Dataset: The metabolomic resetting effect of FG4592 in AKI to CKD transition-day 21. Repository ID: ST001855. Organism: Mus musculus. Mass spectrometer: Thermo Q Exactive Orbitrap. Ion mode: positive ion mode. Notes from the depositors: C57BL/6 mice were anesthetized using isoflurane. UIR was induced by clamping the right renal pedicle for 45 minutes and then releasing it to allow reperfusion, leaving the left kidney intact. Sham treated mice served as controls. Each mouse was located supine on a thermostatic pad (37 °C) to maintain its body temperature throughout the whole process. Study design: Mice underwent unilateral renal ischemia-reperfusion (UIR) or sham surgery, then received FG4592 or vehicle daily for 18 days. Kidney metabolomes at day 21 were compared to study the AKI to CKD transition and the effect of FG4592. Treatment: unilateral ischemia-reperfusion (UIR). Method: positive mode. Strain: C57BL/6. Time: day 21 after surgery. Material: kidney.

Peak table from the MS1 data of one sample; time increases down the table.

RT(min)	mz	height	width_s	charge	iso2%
2.66	172.2	2.4e5	61	-	-
2.66	174.1	2.1e5	21	-	-
2.68	152.1	1.1e6	7	-	-
2.68	215.0	1.0e6	7	1	-
2.68	214.1	9.1e5	7	-	-
2.68	241.2	6.5e5	13	-	-
2.68	107.1	5.7e5	21	-	-
2.68	175.0	2.5e5	12	-	-
2.68	121.1	2.4e5	7	-	-
2.68	165.1	2.3e5	25	-	-
2.71	116.1	2.1e6	6	1	-
2.71	210.1	2.0e6	9	1	6
2.71	104.1	2.0e6	24	-	-
2.71	102.1	1.7e6	13	-	-
2.71	138.0	1.6e6	6	1	-
2.71	128.1	1.3e6	12	-	-
2.71	127.1	7.8e5	10	-	-
2.71	288.0	7.2e5	10	-	-
2.71	193.0	5.0e5	7	-	-
2.71	147.0	4.8e5	6	-	-
2.71	153.1	4.3e5	10	-	-
2.71	243.0	2.9e5	12	-	-
2.71	125.1	2.8e5	10	-	-
2.71	439.0	2.5e5	6	-	-
2.71	187.1	2.2e5	6	-	-
2.71	297.1	2.1e5	6	-	-
2.73	114.1	1.1e6	29	-	-
2.73	129.0	8.9e5	10	-	-
2.73	90.1	7.1e5	178	-	-
2.73	438.0	5.1e5	7	-	-
2.73	129.1	4.7e5	26	-	-
2.73	175.0	4.5e5	6	-	-
2.73	119.0	4.3e5	7	-	-
2.73	147.1	3.2e5	35	-	-
2.76	273.1	4.1e6	6	1	-
2.76	324.2	2.3e6	15	-	-
2.76	284.1	1.9e6	22	1	-
2.76	224.1	1.4e6	18	-	-
2.76	152.1	1.4e6	12	-	-
2.76	182.1	7.6e5	7	1	-
2.76	159.0	6.5e5	7	-	-
2.76	182.1	6.2e5	10	1	-
2.76	147.0	3.9e5	10	-	-
2.76	98.1	3.2e5	31	-	-
2.76	142.1	3.1e5	42	-	-
2.76	111.1	3.1e5	12	-	-
2.76	169.1	2.9e5	9	-	-
2.76	282.1	2.8e5	6	-	-
2.76	331.3	2.6e5	66	-	-
2.76	405.1	2.6e5	7	-	-
2.76	156.1	2.3e5	26	-	-
2.76	174.1	2.2e5	9	-	-
2.78	116.1	2.3e6	6	1	-
2.78	113.0	2.2e6	6	-	-
2.78	312.1	1.7e6	13	1	-
2.78	151.1	5.5e5	15	-	-
2.78	180.1	4.0e5	123	-	-
2.78	162.1	3.9e5	25	-	-
2.78	111.1	3.6e5	26	-	-
2.78	152.1	3.5e5	9	-	-
2.78	287.2	3.3e5	18	-	-
2.80	294.1	2.3e6	16	-	-
2.80	294.1	4.7e5	16	-	-
2.80	228.1	3.2e5	9	-	-
2.80	128.0	2.8e5	16	-	-
2.80	169.1	2.3e5	7	-	-
2.83	171.1	1.8e6	31	-	-
2.83	153.0	1.8e6	12	1	-
2.83	182.1	5.7e5	6	-	-
2.83	274.1	3.5e5	8	-	-
2.83	140.1	3.4e5	6	-	-
2.83	110.1	3.3e5	25	-	-
2.83	206.1	3.1e5	8	-	-
2.83	187.1	2.9e5	9	-	-
2.85	116.1	2.2e6	15	1	-
2.85	404.0	1.6e6	22	1	12
2.85	128.1	1.4e6	26	-	-
2.85	144.1	9.2e5	7	-	-
2.85	213.1	7.6e5	6	-	-
2.85	129.1	5.8e5	222	-	-
2.85	270.1	4.0e5	11	-	-
2.85	297.1	3.6e5	13	-	-
2.85	291.1	3.0e5	10	-	-
2.85	142.0	2.7e5	57	-	-
2.88	269.1	3.6e6	15	1	7
2.88	354.0	1.2e6	15	1	11
2.88	241.2	7.4e5	24	-	-
2.88	300.1	4.1e5	16	-	-
2.88	148.1	3.3e5	7	-	-
2.88	152.1	2.6e5	9	-	-
2.88	202.1	2.6e5	18	-	-
2.88	341.0	2.1e5	19	-	-
2.91	150.0	2.2e6	25	-	-
2.91	153.1	4.0e5	21	-	-
2.91	221.1	3.8e5	6	-	-
2.91	107.1	3.7e5	7	-	-
2.91	147.1	2.8e5	15	-	-
2.91	109.0	2.4e5	57	-	-
2.91	156.1	2.4e5	29	-	-
2.93	205.1	2.3e6	7	-	-
2.93	138.0	1.6e6	6	-	-
2.93	259.1	9.6e5	6	-	-
2.93	182.1	5.6e5	11	1	-
2.93	277.1	3.7e5	7	-	-
2.93	171.1	3.5e5	13	-	-
2.93	230.0	3.3e5	7	-	-
2.93	264.1	3.3e5	6	-	-
2.93	537.2	3.2e5	9	-	-
2.93	247.0	2.8e5	14	-	-
2.93	155.1	2.6e5	16	-	-
2.93	167.1	2.2e5	37	-	-
2.95	410.3	1.8e6	4	-	-
2.95	102.1	1.6e6	7	-	-
2.95	114.1	6.7e5	24	-	-
2.95	160.1	3.7e5	13	-	-
2.95	231.1	3.4e5	6	-	-
2.95	125.1	2.5e5	19	-	-
2.95	115.1	2.4e5	6	-	-
2.95	162.1	2.2e5	37	-	-
2.98	205.1	2.5e6	6	-	-
2.98	104.1	1.2e6	6	-	-
2.98	144.1	1.0e6	21	-	-
2.98	107.1	5.3e5	12	-	-
2.98	162.1	3.8e5	23	-	-
2.98	121.1	3.4e5	48	-	-
2.98	220.1	3.3e5	13	-	-
2.98	331.3	2.8e5	12	-	-
2.98	173.1	2.7e5	9	-	-
3.00	127.0	2.4e6	8	-	-
3.00	138.0	1.5e6	8	1	23
3.00	111.1	5.6e5	54	-	-
3.00	119.1	3.6e5	8	-	-
3.00	169.1	3.1e5	9	-	-
3.00	198.1	2.5e5	9	-	-
3.03	153.0	3.0e6	5	-	-
3.03	113.0	2.9e6	15	-	-
3.03	248.1	9.4e5	9	-	-
3.03	120.1	6.1e5	16	-	-
3.03	268.1	6.0e5	16	-	-
3.03	100.0	5.3e5	74	-	-
3.03	150.1	5.2e5	9	-	-
3.03	99.1	4.9e5	9	-	-
3.03	237.2	4.5e5	16	-	-
3.03	213.1	3.8e5	9	-	-
3.03	98.1	3.3e5	20	-	-
3.03	186.1	3.2e5	194	-	-
3.03	400.2	2.3e5	12	-	-
3.03	239.1	2.3e5	7	-	-
3.03	232.0	2.3e5	6	1	-
3.05	116.1	1.6e6	6	-	-
3.05	231.2	7.5e5	14	1	-
3.05	221.1	5.3e5	19	-	-
3.05	121.1	4.0e5	10	-	-
3.05	246.1	3.7e5	7	-	-
3.05	115.1	2.4e5	6	-	-
3.05	170.1	2.3e5	51	-	-
3.08	410.3	3.2e6	9	1	5
3.08	145.0	2.7e6	22	-	-
3.08	166.1	5.5e5	32	-	-
3.08	99.1	5.2e5	10	-	-
3.08	249.1	4.1e5	35	-	-
3.08	137.1	3.9e5	10	-	-
3.08	111.1	3.6e5	19	-	-
3.10	113.0	2.5e6	4	-	-
3.10	144.1	8.1e5	16	-	-
3.10	182.1	6.1e5	12	-	-
3.10	196.1	5.3e5	22	-	-
3.10	282.1	5.3e5	11	-	-
3.10	340.1	5.0e5	7	-	-
3.10	173.1	4.7e5	8	-	-
3.10	129.1	4.0e5	19	-	-
3.10	206.1	3.7e5	18	-	-
3.10	143.1	2.3e5	42	-	-
3.10	176.0	2.1e5	7	-	-
3.12	202.2	8.3e5	10	1	-
3.12	127.1	7.2e5	7	-	-
3.12	156.1	3.6e5	29	-	-
3.12	173.1	2.7e5	10	-	-
3.12	141.1	2.2e5	13	-	-
3.14	205.1	2.3e6	6	1	-
3.14	116.1	1.8e6	6	-	-
3.14	126.1	7.4e5	11	-	-
3.14	204.1	2.9e5	30	-	-
3.14	215.1	2.2e5	10	-	-
3.17	264.1	1.5e6	20	1	-
3.17	144.1	1.1e6	7	-	-
3.17	114.1	1.1e6	13	-	-
3.17	224.1	8.1e5	7	-	-
3.17	218.1	3.8e5	6	-	-
3.17	148.1	3.7e5	16	-	-
3.17	201.1	3.4e5	7	-	-
3.17	296.2	2.7e5	14	-	-
3.17	173.1	2.2e5	7	-	-
3.17	159.1	2.1e5	7	-	-
3.19	123.1	4.2e6	10	-	-
3.19	159.0	1.5e6	9	-	-
3.19	154.0	1.1e6	7	-	-
3.19	154.0	9.5e5	7	-	-
3.19	126.1	9.0e5	54	-	-
3.19	246.1	4.8e5	11	-	-
3.19	158.1	4.5e5	54	-	-
3.19	88.0	4.0e5	42	-	-
3.19	128.1	4.0e5	14	-	-
3.19	140.1	3.8e5	25	-	-
3.19	112.0	3.1e5	16	-	-
3.19	135.1	2.7e5	9	-	-
3.19	125.1	2.5e5	10	-	-
3.19	112.0	2.5e5	23	-	-
3.19	112.1	2.3e5	76	-	-
3.22	113.0	2.4e6	9	-	-
3.22	206.0	1.1e6	12	-	-
3.22	160.0	8.7e5	29	1	-
3.22	127.1	8.4e5	10	-	-
3.22	128.1	3.1e5	16	-	-
3.22	140.0	2.9e5	38	-	-
3.22	147.1	2.6e5	18	-	-
3.22	117.1	2.2e5	12	-	-
3.24	142.0	9.3e5	184	-	-
3.24	119.1	5.2e5	37	-	-
3.24	221.1	4.9e5	6	-	-
3.24	277.1	4.7e5	13	-	-
3.24	121.1	2.9e5	19	-	-
3.24	174.1	2.4e5	19	-	-
3.27	150.0	1.9e6	10	1	19
3.27	114.1	8.8e5	64	-	-
3.27	237.2	5.0e5	10	-	-
3.29	104.1	1.9e6	26	1	-
3.29	143.0	1.1e6	57	-	-
3.29	156.0	8.6e5	15	1	-
3.29	144.1	8.0e5	18	1	-
3.29	115.0	6.8e5	36	-	-
3.29	190.1	5.2e5	10	1	-
3.29	131.1	3.8e5	28	-	-
3.29	148.1	3.6e5	29	-	-
3.29	202.2	2.9e5	7	-	-
3.29	221.2	2.2e5	12	-	-
3.32	127.0	2.7e6	12	-	-
3.32	102.1	1.9e6	10	-	-
3.32	128.1	1.3e6	15	-	-
3.32	183.0	1.1e6	66	1	11
3.32	144.1	1.0e6	17	1	-
3.32	136.1	6.9e5	12	-	-
3.32	199.2	6.4e5	92	1	-
3.32	200.0	5.3e5	94	-	-
3.32	199.2	4.5e5	84	-	-
3.32	156.1	3.5e5	35	1	-
3.32	140.1	3.5e5	25	-	-
3.32	392.3	2.8e5	160	-	-
3.32	155.1	2.8e5	17	-	-
3.32	125.1	2.8e5	20	-	-
3.32	167.1	2.2e5	12	-	-
3.34	145.0	2.7e6	10	-	-
3.34	205.1	2.5e6	15	1	6
3.34	182.1	2.0e6	12	1	5
3.34	150.0	2.0e6	50	-	-
3.34	171.1	1.9e6	18	-	-
3.34	176.0	1.4e6	16	-	-
3.34	136.1	6.9e5	13	-	-
3.34	229.2	6.8e5	13	1	-
3.34	241.2	6.5e5	33	-	-
3.34	126.1	6.1e5	6	-	-
3.34	301.1	4.6e5	32	-	-
3.34	222.1	3.6e5	32	-	-
3.34	142.1	3.2e5	38	-	-
3.34	162.1	2.1e5	25	-	-
3.36	326.1	1.3e6	16	1	-
3.36	153.1	6.2e5	9	-	-
3.36	221.1	4.6e5	10	-	-
3.36	153.1	4.4e5	13	-	-
3.36	111.1	4.3e5	32	-	-
3.36	119.1	4.1e5	6	-	-
3.36	115.1	2.5e5	23	-	-
3.39	239.1	3.5e5	7	-	-
3.41	205.1	2.4e6	22	-	-
3.41	145.1	2.4e6	12	-	-
3.41	101.1	1.5e6	7	-	-
3.41	128.1	1.1e6	7	-	-
3.41	353.0	3.7e5	14	-	-
3.44	153.0	1.8e6	16	1	-
3.44	245.1	1.2e6	6	-	-
3.44	237.2	4.1e5	7	1	-
3.44	152.1	3.1e5	12	-	-
3.46	205.1	2.3e6	7	-	-
3.46	102.1	1.5e6	9	-	-
3.46	245.1	1.0e6	10	-	-
3.46	136.1	6.3e5	13	-	-
3.46	138.1	4.8e5	10	-	-
3.46	112.1	2.2e5	71	-	-
3.46	394.1	2.2e5	42	-	-
3.49	113.0	3.7e6	6	-	-
3.49	165.1	2.3e6	7	-	-
3.49	128.1	1.2e6	14	-	-
3.49	132.1	6.1e5	20	-	-
3.49	158.1	4.9e5	27	-	-
3.49	140.0	3.5e5	20	-	-
3.49	147.1	2.4e5	14	-	-
3.51	153.1	1.2e6	6	1	29
3.51	144.1	9.3e5	6	-	-
3.51	248.1	4.5e5	10	-	-
3.51	120.1	3.9e5	26	1	-
3.51	98.1	3.0e5	51	-	-
3.53	136.1	4.2e6	7	1	-
3.53	102.1	1.8e6	7	1	-
3.53	116.1	1.6e6	11	1	-
3.53	114.1	6.2e5	28	-	-
3.53	200.0	3.6e5	7	-	-
3.56	123.1	3.1e6	11	-	-
3.56	127.0	2.4e6	11	-	-
3.56	153.1	1.3e6	12	-	-
3.56	144.1	9.4e5	14	-	-
3.56	229.2	5.7e5	6	-	-
3.56	221.2	2.4e5	19	-	-
3.58	183.1	4.1e6	4	1	3
3.58	213.1	1.1e6	10	1	-
3.58	154.0	7.5e5	19	-	-
3.58	151.1	5.6e5	22	-	-
3.58	107.1	5.2e5	38	-	-
3.58	169.1	3.3e5	22	-	-
3.58	160.1	2.9e5	35	-	-
3.58	182.1	2.7e5	12	-	-
3.58	187.1	2.7e5	12	-	-
3.58	174.1	2.4e5	26	-	-
3.61	344.1	2.8e6	18	1	-
3.61	171.1	1.9e6	14	-	-
3.61	224.1	8.4e5	6	-	-
3.61	221.1	5.2e5	26	-	-
3.61	229.1	4.1e5	7	-	-
3.61	129.1	3.7e5	7	-	-
3.61	203.1	2.3e5	22	-	-
3.63	147.0	3.4e6	7	1	4
3.63	119.0	2.5e6	7	1	24
3.63	137.1	1.8e6	6	-	-
3.63	153.1	1.5e6	22	1	-
3.63	326.1	5.5e5	16	-	-
3.63	460.2	5.1e5	9	1	-
3.63	115.1	2.5e5	6	-	-
3.65	102.1	1.8e6	10	1	-
3.65	218.1	8.8e5	12	1	-
3.65	111.1	4.8e5	130	-	-
3.65	399.1	3.6e5	15	-	-
3.65	232.1	3.5e5	4	-	-
3.65	99.0	2.8e5	19	-	-
3.65	152.1	2.8e5	12	-	-
3.65	135.1	2.2e5	29	-	-
3.65	168.1	2.1e5	37	-	-
3.68	113.0	2.2e6	9	-	-
3.68	410.3	1.2e6	10	-	-
3.68	127.1	1.1e6	7	-	-
3.68	154.0	5.0e5	9	-	-
3.68	322.1	4.5e5	9	-	-
3.68	249.1	3.8e5	21	-	-
3.68	140.1	3.4e5	7	-	-
3.68	133.1	3.0e5	12	-	-
3.68	143.1	2.1e5	32	-	-
3.70	128.1	1.2e6	6	-	-
3.70	121.1	4.5e5	26	-	-
3.70	153.1	4.1e5	20	-	-
3.70	129.1	3.7e5	9	-	-
3.70	137.1	3.0e5	7	-	-
3.70	147.1	2.1e5	12	-	-
3.73	117.1	2.2e5	16	-	-
3.75	127.0	2.3e6	18	-	-
3.75	153.0	1.1e6	21	-	-
3.75	218.1	1.0e6	6	1	17
3.75	144.1	8.3e5	8	-	-
3.75	160.1	3.5e5	29	-	-
3.75	100.1	2.8e5	12	-	-
3.75	139.0	2.7e5	88	-	-
3.75	271.1	2.2e5	9	-	-
3.75	164.1	2.2e5	12	-	-
3.75	226.1	2.1e5	13	-	-
3.77	113.0	2.3e6	13	-	-
3.77	150.0	9.7e5	13	-	-
3.77	122.0	6.7e5	12	-	-
3.77	155.1	3.4e5	20	-	-
3.77	245.0	3.3e5	9	-	-
3.77	152.1	3.1e5	25	-	-
3.77	154.1	2.6e5	6	-	-
3.77	182.0	2.2e5	13	-	-
3.80	132.0	1.1e6	9	-	-
3.80	143.0	1.0e6	16	-	-
3.80	130.1	7.8e5	50	-	-
3.80	114.1	7.6e5	109	-	-
3.80	115.0	6.4e5	12	-	-
3.80	158.1	5.0e5	38	1	-
3.80	164.1	3.0e5	6	-	-
3.80	163.0	2.1e5	29	-	-
3.83	145.0	2.6e6	22	-	-
3.83	171.1	2.0e6	9	1	-
3.83	128.1	1.3e6	11	-	-
3.83	144.1	6.8e5	8	-	-
3.83	237.2	4.4e5	15	-	-
3.83	140.1	3.4e5	11	-	-
3.83	128.1	3.1e5	22	-	-
3.83	170.1	2.5e5	26	-	-
3.85	104.1	1.7e6	9	-	-
3.85	183.0	9.5e5	6	-	-
3.85	144.1	8.9e5	8	-	-
3.85	160.0	7.7e5	19	-	-
3.85	156.0	7.0e5	9	-	-
